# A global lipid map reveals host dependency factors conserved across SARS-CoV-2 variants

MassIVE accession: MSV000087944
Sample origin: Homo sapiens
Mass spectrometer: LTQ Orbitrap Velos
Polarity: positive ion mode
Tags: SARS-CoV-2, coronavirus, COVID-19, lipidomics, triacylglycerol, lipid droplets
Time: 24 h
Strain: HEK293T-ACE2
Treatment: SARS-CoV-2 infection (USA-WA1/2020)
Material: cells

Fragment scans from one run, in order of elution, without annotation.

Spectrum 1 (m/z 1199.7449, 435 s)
• 513.304 : 131
• 514.061 : 153
• 561.513 : 97
• 645.493 : 83
• 703.395 : 174
• 717.696 : 180
• 741.966 : 203
• 742.713 : 57
• 757.367 : 84
• 758.515 : 221
• 783.821 : 156
• 787.150 : 129
• 825.595 : 83
• 912.536 : 84
• 935.874 : 56
• 1041.133 : 124
• 1105.196 : 97
• 1123.780 : 230
• 1140.767 : 209
• 1141.731 : 999
• 1142.399 : 124
• 1161.435 : 41
• 1163.732 : 169

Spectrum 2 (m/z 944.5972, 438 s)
• 353.173 : 61
• 371.088 : 121
• 439.212 : 157
• 457.216 : 282
• 471.234 : 40
• 489.308 : 98
• 567.273 : 59
• 581.433 : 87
• 599.272 : 96
• 649.520 : 81
• 667.353 : 637
• 684.524 : 51
• 685.401 : 528
• 699.534 : 53
• 716.800 : 53
• 717.418 : 165
• 795.396 : 62
• 809.445 : 230
• 826.368 : 79
• 827.359 : 178
• 877.562 : 84
• 894.242 : 81
• 895.471 : 999
• 925.535 : 50
• 926.691 : 279
• 927.516 : 563

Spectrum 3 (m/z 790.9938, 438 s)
• 339.128 : 130
• 353.163 : 131
• 371.161 : 182
• 372.117 : 288
• 457.327 : 419
• 458.205 : 340
• 472.491 : 116
• 474.217 : 534
• 475.168 : 352
• 537.592 : 126
• 587.810 : 256
• 599.647 : 340
• 642.211 : 117
• 642.988 : 145
• 650.753 : 158
• 685.432 : 127
• 701.637 : 146
• 702.444 : 202
• 704.247 : 130
• 710.548 : 219
• 735.248 : 213
• 736.796 : 122
• 743.952 : 138
• 756.898 : 737
• 757.583 : 656
• 765.464 : 557
• 766.184 : 999
• 773.601 : 297

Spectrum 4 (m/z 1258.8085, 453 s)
• 439.378 : 133
• 457.237 : 205
• 557.208 : 193
• 585.404 : 76
• 649.535 : 40
• 667.505 : 207
• 685.454 : 717
• 783.884 : 55
• 785.333 : 612
• 813.363 : 43
• 895.542 : 265
• 911.867 : 44
• 912.774 : 192
• 913.681 : 999
• 1012.503 : 53
• 1013.641 : 222
• 1122.083 : 85
• 1123.649 : 777
• 1139.912 : 55
• 1140.919 : 381
• 1141.708 : 969
• 1159.536 : 41
• 1222.817 : 47
• 1223.793 : 92
• 1240.002 : 233
• 1241.142 : 828
• 1241.797 : 811

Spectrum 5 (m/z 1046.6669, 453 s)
• 353.207 : 56
• 371.137 : 77
• 431.235 : 81
• 439.275 : 101
• 457.244 : 502
• 523.371 : 61
• 541.404 : 56
• 567.300 : 83
• 581.227 : 61
• 659.387 : 154
• 667.336 : 81
• 685.334 : 964
• 717.306 : 194
• 751.347 : 169
• 768.799 : 81
• 769.605 : 65
• 795.488 : 86
• 808.902 : 59
• 809.571 : 207
• 827.319 : 149
• 887.352 : 152
• 912.964 : 67
• 913.573 : 237
• 979.495 : 136
• 996.577 : 93
• 997.545 : 126
• 1027.722 : 109
• 1029.345 : 999

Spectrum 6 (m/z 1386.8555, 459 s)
• 439.302 : 107
• 457.287 : 169
• 557.268 : 49
• 585.349 : 70
• 649.458 : 44
• 667.354 : 193
• 685.391 : 305
• 785.293 : 94
• 813.387 : 133
• 894.736 : 46
• 895.578 : 181
• 912.956 : 89
• 913.590 : 311
• 1013.664 : 53
• 1040.794 : 63
• 1041.653 : 105
• 1123.709 : 135
• 1141.524 : 380
• 1241.036 : 73
• 1241.786 : 80
• 1268.524 : 78
• 1269.526 : 220
• 1333.717 : 92
• 1350.515 : 103
• 1351.707 : 633
• 1367.788 : 58
• 1369.113 : 999
• 1369.861 : 972

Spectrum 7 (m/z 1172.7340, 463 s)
• 371.092 : 70
• 439.259 : 165
• 457.229 : 214
• 489.261 : 68
• 581.285 : 69
• 599.179 : 102
• 649.393 : 45
• 667.353 : 260
• 685.385 : 446
• 699.408 : 48
• 717.432 : 57
• 795.481 : 57
• 809.367 : 114
• 877.550 : 123
• 895.468 : 703
• 913.398 : 479
• 927.292 : 48
• 945.514 : 109
• 1023.634 : 48
• 1037.551 : 191
• 1054.593 : 91
• 1055.503 : 91
• 1105.719 : 73
• 1122.497 : 141
• 1123.666 : 999
• 1153.695 : 51
• 1154.920 : 224
• 1155.754 : 267

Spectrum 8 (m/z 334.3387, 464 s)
• 91.055 : 163
• 92.058 : 88
• 240.270 : 92
• 241.273 : 239
• 242.276 : 80
• 334.339 : 999

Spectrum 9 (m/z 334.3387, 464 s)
• 91.113 : 394
• 92.084 : 162
• 240.301 : 999

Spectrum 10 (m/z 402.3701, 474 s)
• 175.067 : 55
• 191.173 : 56
• 219.250 : 65
• 236.256 : 70
• 251.132 : 65
• 257.233 : 152
• 259.283 : 71
• 262.321 : 55
• 266.284 : 69
• 276.290 : 71
• 278.174 : 55
• 281.245 : 192
• 282.268 : 136
• 283.349 : 58
• 297.255 : 164
• 298.256 : 45
• 308.333 : 77
• 342.298 : 178
• 343.338 : 73
• 344.419 : 200
• 346.096 : 54
• 357.333 : 88
• 360.295 : 75
• 366.389 : 72
• 367.255 : 52
• 370.392 : 86
• 384.308 : 999
• 385.329 : 338

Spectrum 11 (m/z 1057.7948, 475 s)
• 104.107 : 516
• 184.074 : 697
• 511.391 : 143
• 529.401 : 999

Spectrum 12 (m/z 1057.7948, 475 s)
• 511.413 : 157
• 528.641 : 90
• 529.446 : 999
• 543.463 : 72
• 631.686 : 40
• 632.550 : 236

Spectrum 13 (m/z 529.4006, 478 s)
• 104.107 : 468
• 105.111 : 110
• 184.074 : 999
• 185.078 : 226
• 512.394 : 104

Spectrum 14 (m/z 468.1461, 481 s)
• 364.098 : 999
• 365.180 : 57
• 390.118 : 61
• 405.361 : 50
• 449.325 : 57
• 450.345 : 116

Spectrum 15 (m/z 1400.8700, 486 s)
• 439.238 : 155
• 457.289 : 228
• 489.347 : 67
• 581.285 : 74
• 649.427 : 66
• 667.521 : 254
• 684.701 : 67
• 685.425 : 395
• 717.460 : 87
• 795.424 : 86
• 809.533 : 80
• 813.300 : 70
• 877.612 : 110
• 895.417 : 373
• 912.655 : 145
• 913.542 : 521
• 945.395 : 91
• 1023.682 : 60
• 1037.722 : 92
• 1105.636 : 178
• 1123.556 : 999
• 1141.538 : 361
• 1173.594 : 120
• 1265.714 : 192
• 1283.717 : 62
• 1333.724 : 124
• 1350.300 : 68
• 1351.601 : 937

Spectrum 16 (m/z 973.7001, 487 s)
• 346.329 : 156
• 469.336 : 192
• 487.275 : 999

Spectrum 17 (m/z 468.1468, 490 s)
• 364.105 : 999
• 365.093 : 98
• 449.373 : 73
• 450.376 : 113
• 451.324 : 56

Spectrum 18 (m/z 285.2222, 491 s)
• 91.054 : 46
• 95.086 : 72
• 97.065 : 77
• 105.070 : 43
• 107.086 : 52
• 117.070 : 72
• 121.102 : 127
• 123.117 : 43
• 125.097 : 111
• 131.086 : 65
• 133.102 : 164
• 139.112 : 156
• 143.086 : 53
• 145.102 : 247
• 147.117 : 151
• 149.097 : 53
• 159.117 : 43
• 165.128 : 129
• 169.102 : 40
• 187.149 : 236
• 197.133 : 45
• 225.165 : 175
• 240.233 : 185
• 243.175 : 999
• 267.212 : 130
• 285.225 : 595

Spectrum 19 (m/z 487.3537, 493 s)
• 315.340 : 68
• 346.335 : 999
• 469.355 : 100

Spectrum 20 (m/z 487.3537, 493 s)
• 346.333 : 351
• 426.303 : 52
• 468.564 : 108
• 469.355 : 999

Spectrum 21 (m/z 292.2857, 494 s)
• 146.097 : 999
• 149.874 : 631
• 164.108 : 664
• 170.055 : 561
• 201.967 : 621
• 204.139 : 630
• 210.110 : 702
• 210.187 : 552

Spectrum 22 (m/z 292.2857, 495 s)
• 101.135 : 61
• 118.100 : 60
• 122.155 : 121
• 130.969 : 63
• 138.125 : 115
• 164.191 : 40
• 170.040 : 96
• 173.090 : 122
• 176.180 : 72
• 178.204 : 91
• 193.154 : 117
• 197.074 : 270
• 213.175 : 51
• 222.030 : 88
• 226.096 : 145
• 232.221 : 323
• 236.136 : 72
• 256.870 : 302
• 260.277 : 42
• 264.219 : 130
• 274.313 : 999
• 275.301 : 714
• 277.257 : 40
• 282.068 : 153

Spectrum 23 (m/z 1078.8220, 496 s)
• 231.003 : 259
• 233.083 : 94
• 289.289 : 420
• 291.295 : 57
• 347.330 : 335
• 349.298 : 105
• 367.258 : 99
• 405.122 : 219
• 407.264 : 110
• 463.219 : 71
• 580.149 : 95
• 599.407 : 133
• 637.834 : 61
• 806.351 : 60
• 850.507 : 60
• 889.778 : 63
• 960.498 : 58
• 973.861 : 58
• 974.770 : 71
• 985.122 : 59
• 1002.735 : 136
• 1018.970 : 72
• 1034.860 : 156
• 1042.461 : 63
• 1046.856 : 97
• 1060.266 : 373
• 1061.034 : 999
• 1061.876 : 661

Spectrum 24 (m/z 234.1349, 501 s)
• 118.079 : 224
• 122.010 : 999
• 135.135 : 210
• 149.022 : 200
• 150.190 : 205
• 152.072 : 419
• 188.145 : 476
• 201.058 : 264
• 216.139 : 529

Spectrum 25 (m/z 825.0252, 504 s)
• 371.229 : 221
• 421.346 : 159
• 439.367 : 494
• 440.351 : 349
• 457.258 : 414
• 458.305 : 285
• 459.368 : 204
• 474.344 : 284
• 475.309 : 312
• 582.391 : 147
• 599.452 : 138
• 667.389 : 564
• 668.463 : 232
• 669.393 : 151
• 685.797 : 332
• 702.158 : 409
• 734.758 : 142
• 735.766 : 459
• 744.835 : 267
• 756.912 : 748
• 765.036 : 304
• 766.061 : 368
• 791.000 : 445
• 799.268 : 237
• 799.933 : 999
• 800.563 : 233
• 806.915 : 214
• 807.800 : 238

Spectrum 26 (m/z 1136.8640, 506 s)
• 231.114 : 138
• 233.128 : 141
• 289.069 : 382
• 291.199 : 271
• 346.996 : 351
• 349.235 : 255
• 367.329 : 107
• 404.827 : 106
• 407.234 : 129
• 463.227 : 217
• 465.058 : 266
• 520.487 : 201
• 523.215 : 182
• 541.398 : 123
• 581.427 : 289
• 599.467 : 118
• 612.523 : 95
• 715.530 : 102
• 813.029 : 102
• 900.542 : 131
• 1036.416 : 163
• 1053.496 : 110
• 1074.357 : 100
• 1101.415 : 173
• 1111.578 : 126
• 1118.220 : 736
• 1119.062 : 999
• 1119.857 : 522

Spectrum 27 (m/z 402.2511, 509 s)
• 297.256 : 199
• 308.318 : 999
• 342.298 : 562

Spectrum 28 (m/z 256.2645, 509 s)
• 60.077 : 68
• 97.055 : 76
• 98.899 : 65
• 100.123 : 44
• 113.037 : 245
• 117.135 : 102
• 130.164 : 73
• 143.978 : 81
• 150.109 : 164
• 154.108 : 183
• 156.107 : 374
• 158.142 : 617
• 159.101 : 112
• 165.052 : 150
• 171.211 : 207
• 172.211 : 215
• 173.171 : 397
• 174.178 : 999
• 179.226 : 130
• 182.206 : 529
• 183.145 : 111
• 193.160 : 270
• 194.820 : 327
• 214.165 : 407
• 215.261 : 82
• 223.245 : 90
• 239.168 : 633

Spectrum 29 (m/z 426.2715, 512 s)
• 105.070 : 999
• 106.074 : 705
• 107.077 : 135
• 226.130 : 47
• 302.162 : 45
• 303.166 : 59
• 330.193 : 48
• 331.198 : 88
• 367.287 : 82

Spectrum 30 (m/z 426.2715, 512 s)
• 105.067 : 103
• 106.072 : 106
• 225.108 : 144
• 226.120 : 360
• 227.109 : 193
• 301.163 : 158
• 302.153 : 840
• 303.168 : 999
• 330.204 : 57
• 331.266 : 95
• 408.293 : 45

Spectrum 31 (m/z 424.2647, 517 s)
• 105.104 : 101
• 225.131 : 354
• 301.117 : 999
• 329.203 : 75

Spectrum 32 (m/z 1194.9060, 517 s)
• 289.029 : 400
• 291.245 : 475
• 346.717 : 290
• 347.364 : 360
• 349.223 : 335
• 404.497 : 216
• 406.140 : 167
• 407.145 : 151
• 425.278 : 137
• 463.024 : 139
• 465.406 : 175
• 483.371 : 174
• 520.570 : 199
• 523.430 : 202
• 638.552 : 149
• 655.844 : 131
• 695.529 : 125
• 776.644 : 145
• 813.753 : 147
• 831.726 : 145
• 871.718 : 116
• 945.680 : 178
• 946.528 : 251
• 1006.559 : 171
• 1094.665 : 131
• 1175.946 : 268
• 1176.914 : 978
• 1177.839 : 999

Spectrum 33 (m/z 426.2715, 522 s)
• 105.070 : 999
• 106.074 : 685
• 107.077 : 94
• 226.131 : 40
• 303.165 : 54
• 331.197 : 56

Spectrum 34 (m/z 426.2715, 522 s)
• 105.074 : 103
• 106.061 : 75
• 225.090 : 143
• 226.117 : 331
• 227.182 : 230
• 301.172 : 156
• 302.142 : 799
• 303.153 : 999
• 330.200 : 63
• 331.195 : 78

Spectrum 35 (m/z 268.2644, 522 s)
• 109.126 : 106
• 137.113 : 168
• 138.102 : 112
• 150.102 : 119
• 151.194 : 101
• 153.147 : 143
• 157.085 : 85
• 158.136 : 65
• 166.179 : 200
• 170.146 : 301
• 176.968 : 150
• 178.015 : 67
• 180.199 : 149
• 182.167 : 538
• 192.100 : 162
• 194.177 : 122
• 196.018 : 104
• 208.153 : 137
• 209.140 : 167
• 210.092 : 91
• 211.205 : 377
• 212.269 : 143
• 218.983 : 65
• 226.198 : 264
• 232.756 : 60
• 240.244 : 164
• 250.155 : 999
• 251.136 : 245

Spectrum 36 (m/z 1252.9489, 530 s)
• 287.820 : 153
• 288.953 : 587
• 291.152 : 334
• 347.171 : 393
• 349.307 : 332
• 367.379 : 156
• 405.348 : 478
• 407.274 : 181
• 425.270 : 193
• 463.135 : 240
• 465.236 : 233
• 521.161 : 155
• 523.266 : 320
• 541.389 : 254
• 697.456 : 292
• 773.527 : 366
• 796.484 : 167
• 810.474 : 154
• 813.517 : 170
• 871.591 : 164
• 1041.801 : 178
• 1127.356 : 168
• 1217.848 : 376
• 1233.359 : 170
• 1234.322 : 249
• 1235.061 : 358
• 1235.673 : 200
• 1252.938 : 999

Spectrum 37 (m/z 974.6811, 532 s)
• 457.244 : 162
• 501.354 : 93
• 685.390 : 311
• 729.391 : 136
• 839.312 : 56
• 956.470 : 385
• 957.547 : 999

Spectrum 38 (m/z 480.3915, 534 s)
• 219.062 : 46
• 271.229 : 101
• 281.113 : 106
• 315.153 : 100
• 461.430 : 78
• 462.557 : 250
• 463.372 : 999

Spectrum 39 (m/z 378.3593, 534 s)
• 156.108 : 218
• 157.098 : 206
• 333.264 : 999
• 360.248 : 95

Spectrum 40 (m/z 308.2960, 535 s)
• 83.066 : 100
• 100.106 : 999
• 123.127 : 40
• 168.121 : 62
• 176.160 : 56
• 182.229 : 102
• 196.162 : 140
• 209.266 : 231
• 210.247 : 102
• 218.207 : 41
• 224.134 : 65
• 226.235 : 698
• 238.279 : 69
• 252.255 : 57
• 290.215 : 130

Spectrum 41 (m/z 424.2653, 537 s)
• 105.059 : 94
• 225.076 : 369
• 301.130 : 999
• 329.194 : 103
• 406.335 : 156

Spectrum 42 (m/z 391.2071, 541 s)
• 105.102 : 88
• 235.126 : 151
• 285.042 : 69
• 313.175 : 999
• 314.180 : 452
• 374.312 : 131

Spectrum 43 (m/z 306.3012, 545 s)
• 114.151 : 231
• 125.118 : 57
• 128.121 : 181
• 138.110 : 122
• 142.127 : 300
• 145.182 : 89
• 151.116 : 113
• 154.182 : 99
• 177.205 : 81
• 182.125 : 88
• 192.220 : 70
• 194.189 : 57
• 204.107 : 63
• 208.208 : 235
• 212.205 : 78
• 218.132 : 88
• 221.141 : 74
• 233.200 : 78
• 236.275 : 531
• 237.171 : 77
• 250.296 : 349
• 261.256 : 314
• 262.299 : 105
• 263.209 : 74
• 264.256 : 188
• 278.249 : 115
• 288.205 : 759
• 289.358 : 999

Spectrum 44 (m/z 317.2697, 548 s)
• 87.058 : 999
• 149.142 : 89
• 251.217 : 42
• 257.237 : 198
• 261.183 : 44
• 275.132 : 48
• 299.197 : 175

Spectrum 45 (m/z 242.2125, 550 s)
• 115.098 : 110
• 142.144 : 315
• 155.022 : 43
• 168.185 : 89
• 169.127 : 218
• 170.125 : 187
• 185.076 : 75
• 196.182 : 194
• 197.174 : 95
• 198.161 : 48
• 205.185 : 145
• 210.088 : 97
• 224.220 : 999
• 232.110 : 151

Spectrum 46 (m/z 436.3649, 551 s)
• 167.994 : 45
• 242.213 : 999
• 270.244 : 581
• 298.275 : 144

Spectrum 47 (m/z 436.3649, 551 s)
• 242.193 : 284
• 270.208 : 167
• 298.308 : 47
• 418.127 : 109
• 419.277 : 999

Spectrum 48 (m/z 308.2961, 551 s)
• 100.079 : 999
• 129.077 : 53
• 135.146 : 51
• 168.185 : 109
• 171.130 : 84
• 176.126 : 132
• 182.214 : 205
• 191.129 : 369
• 196.238 : 201
• 208.218 : 66
• 209.196 : 260
• 210.261 : 144
• 218.206 : 53
• 224.233 : 121
• 226.287 : 865
• 238.273 : 145
• 248.145 : 66
• 252.264 : 93
• 266.142 : 40
• 280.213 : 47
• 290.137 : 391
• 291.191 : 67

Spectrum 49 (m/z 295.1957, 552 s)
• 99.131 : 45
• 123.053 : 48
• 135.008 : 105
• 137.106 : 66
• 149.186 : 85
• 151.055 : 45
• 181.186 : 47
• 197.137 : 76
• 207.055 : 75
• 213.262 : 42
• 221.158 : 80
• 229.188 : 40
• 235.113 : 87
• 237.197 : 41
• 249.200 : 54
• 253.248 : 62
• 259.226 : 68
• 263.176 : 666
• 267.186 : 42
• 276.280 : 51
• 277.175 : 999

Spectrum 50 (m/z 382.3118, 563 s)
• 159.103 : 73
• 173.210 : 54
• 300.195 : 999
• 364.269 : 128
• 382.312 : 404

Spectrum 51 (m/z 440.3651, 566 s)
• 320.256 : 58
• 322.246 : 60
• 341.265 : 60
• 366.424 : 42
• 380.334 : 76
• 382.241 : 48
• 384.274 : 57
• 394.430 : 71
• 395.338 : 46
• 398.362 : 92
• 404.291 : 154
• 408.180 : 62
• 422.300 : 999
• 423.395 : 182
